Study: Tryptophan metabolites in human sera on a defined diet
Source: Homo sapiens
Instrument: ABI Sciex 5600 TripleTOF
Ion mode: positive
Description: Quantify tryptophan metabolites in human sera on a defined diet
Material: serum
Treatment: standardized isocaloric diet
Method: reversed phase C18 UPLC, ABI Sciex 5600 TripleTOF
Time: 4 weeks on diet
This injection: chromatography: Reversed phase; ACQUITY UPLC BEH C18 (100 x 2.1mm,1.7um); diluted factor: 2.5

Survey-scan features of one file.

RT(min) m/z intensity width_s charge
14.07 371.363 4.5e2 25 -
14.07 303.266 3.7e2 11 -
14.07 454.884 3.7e2 16 2
14.07 431.308 3.6e2 11 -
14.07 424.354 3.3e2 11 2
14.07 465.344 2.9e2 14 -
14.07 159.153 2.2e2 64 -
14.07 283.313 1.9e2 16 -
14.07 369.230 1.7e2 34 -
14.11 490.696 3.4e2 14 3
14.11 236.226 3.4e2 11 -
14.11 226.240 2.5e2 16 -
14.11 247.217 2.5e2 25 -
14.11 489.376 2.4e2 14 -
14.11 300.179 1.9e2 62 -
14.11 253.207 1.2e2 18 -
14.11 201.186 1.0e2 18 -
14.11 341.346 7.8e1 23 -
14.18 413.832 1.8e2 25 -
14.18 257.255 1.7e2 25 -
14.18 198.170 1.5e2 18 -
14.18 224.225 9.9e1 18 -
14.18 188.073 7.9e1 37 -
14.22 476.354 7.2e2 14 -
14.22 313.270 5.5e2 14 -
14.22 474.366 4.3e2 18 3
14.22 421.843 3.8e2 14 -
14.22 276.263 3.1e2 14 -
14.22 476.018 2.7e2 14 -
14.22 405.383 2.2e2 48 -
14.22 471.397 1.9e2 12 -
14.22 163.092 1.7e2 7 -
14.22 217.204 1.5e2 21 -
14.22 409.320 1.4e2 14 -
14.22 221.176 1.1e2 39 -
14.26 392.332 7.6e2 12 -
14.26 214.203 6.4e2 16 1
14.26 198.206 6.0e2 9 -
14.26 461.343 5.4e2 9 3
14.26 282.281 5.0e2 30 -
14.26 402.808 4.1e2 12 -
14.26 446.665 2.7e2 12 -
14.26 193.142 2.4e2 14 -
14.26 403.823 2.2e2 21 -
14.26 459.688 2.0e2 12 -
14.26 372.404 1.9e2 51 -
14.26 173.096 1.7e2 80 -
14.26 483.368 1.7e2 12 -
14.26 123.109 1.5e2 28 -
14.26 179.161 1.4e2 23 -
14.26 130.062 1.2e2 30 -
14.26 126.972 1.2e2 28 -
14.26 173.152 8.8e1 23 -
14.26 53.847 5.4e1 16 -
14.30 449.413 4.0e2 30 -
14.30 445.418 3.6e2 14 -
14.30 422.813 3.2e2 12 -
14.30 304.262 3.2e2 11 -
14.30 431.987 2.2e2 14 -
14.30 317.247 2.2e2 32 -
14.30 404.325 2.0e2 14 -
14.30 409.415 1.6e2 14 -
14.30 208.152 1.4e2 9 -
14.30 431.403 1.1e2 39 -
14.34 91.061 7.6e2 14 -
14.34 200.185 5.9e2 21 -
14.34 182.172 4.5e2 7 -
14.34 212.187 3.9e2 11 -
14.34 338.269 3.1e2 16 -
14.34 183.156 2.5e2 23 -
14.34 380.293 2.3e2 9 -
14.34 337.272 2.3e2 21 -
14.34 195.157 1.6e2 18 -
14.38 494.902 8.5e2 16 2
14.38 219.197 7.0e2 9 1
14.38 283.431 5.7e2 14 -
14.38 395.287 3.6e2 11 -
14.38 291.262 2.0e2 14 -
14.38 429.384 2.0e2 16 -
14.38 273.288 1.8e2 28 -
14.38 171.118 1.1e2 18 -
14.41 483.907 3.1e2 16 -
14.41 453.378 2.6e2 18 -
14.41 422.347 1.7e2 32 -
14.45 172.150 5.6e2 16 -
14.45 499.386 4.3e2 7 -
14.45 353.220 3.5e2 9 -
14.45 469.380 3.4e2 16 -
14.45 306.313 2.6e2 14 -
14.45 332.298 2.3e2 16 -
14.45 368.287 1.5e2 11 -
14.45 217.202 1.1e2 28 -
14.45 179.197 1.1e2 12 -
14.49 472.885 5.9e2 16 2
14.49 279.190 5.7e2 12 1
14.49 252.260 4.4e2 21 -
14.49 495.365 3.8e2 12 3
14.49 464.874 3.0e2 16 -
14.49 493.719 2.6e2 11 -
14.49 372.293 2.0e2 21 -
